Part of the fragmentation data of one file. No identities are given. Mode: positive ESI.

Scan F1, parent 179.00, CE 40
137.082:100
136.087:34
137.964:32
119.085:26
161.096:24
138.103:22
137.975:17
162.103:17
121.065:14
161.082:14
151.098:9
137.107:9
138.066:8
114.959:8

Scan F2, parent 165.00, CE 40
147.044:100

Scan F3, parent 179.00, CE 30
134.956:100
119.085:7
138.998:5
161.096:5
150.951:4

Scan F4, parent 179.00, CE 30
119.085:100
161.096:88
151.016:61
121.065:55
137.964:18
161.132:18
97.065:14
122.984:13
133.101:12
137.096:8
91.054:6
132.081:5
105.070:5
59.049:5

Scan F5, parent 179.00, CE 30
119.086:100
161.096:86
121.065:59
137.964:22
161.133:19
97.065:16
133.101:11
91.054:8
96.081:6
59.049:6
137.096:6
107.085:5
123.080:4
132.081:4

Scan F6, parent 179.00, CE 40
147.044:100

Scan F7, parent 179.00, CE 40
134.956:100
119.085:6
138.998:6
161.096:5
150.951:4

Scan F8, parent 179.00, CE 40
119.086:100
161.096:88
121.065:56
147.044:48
137.964:40
161.133:23
97.065:15
133.101:12
95.085:8
91.054:7
137.096:7
132.081:6
121.101:6
96.081:5

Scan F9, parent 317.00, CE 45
136.062:100
252.084:64
298.075:42
238.980:26
270.988:26
137.065:12
97.028:12
122.081:11
284.056:10
299.079:8
166.995:8
253.088:7
258.041:5
238.925:5

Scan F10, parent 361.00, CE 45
329.029:100
347.040:69
330.033:16
348.043:11

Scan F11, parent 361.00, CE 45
259.155:100
185.081:51
129.019:17

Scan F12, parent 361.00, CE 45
259.154:100
185.081:46
129.018:15
276.053:5

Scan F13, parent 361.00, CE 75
202.027:100
230.021:74
93.033:50
201.019:42
174.031:42
245.045:29
149.023:27
134.000:25
258.016:15
247.024:14
118.041:12
217.050:12
146.036:12
115.054:10

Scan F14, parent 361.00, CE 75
279.009:100
293.024:90
239.014:62
263.014:42
265.030:25
294.027:20
280.012:20
321.018:19
305.025:18
268.016:18
303.009:17
247.019:16
252.993:16
264.016:14

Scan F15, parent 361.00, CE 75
129.018:100
68.997:81
111.008:80
87.008:46
139.003:35
91.054:8
194.249:7
79.054:7
208.883:7
272.072:7
116.963:6
223.152:6
90.947:5
136.172:5

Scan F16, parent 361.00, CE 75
180.888:100
91.054:93
226.894:74
113.964:73
136.909:69
208.883:58
244.812:53
224.899:53
206.887:46
109.076:43
178.893:41
122.071:40
90.948:40
95.085:39

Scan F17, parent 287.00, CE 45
258.052:100
259.055:14

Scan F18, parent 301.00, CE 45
286.047:100

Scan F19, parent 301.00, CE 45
286.047:100
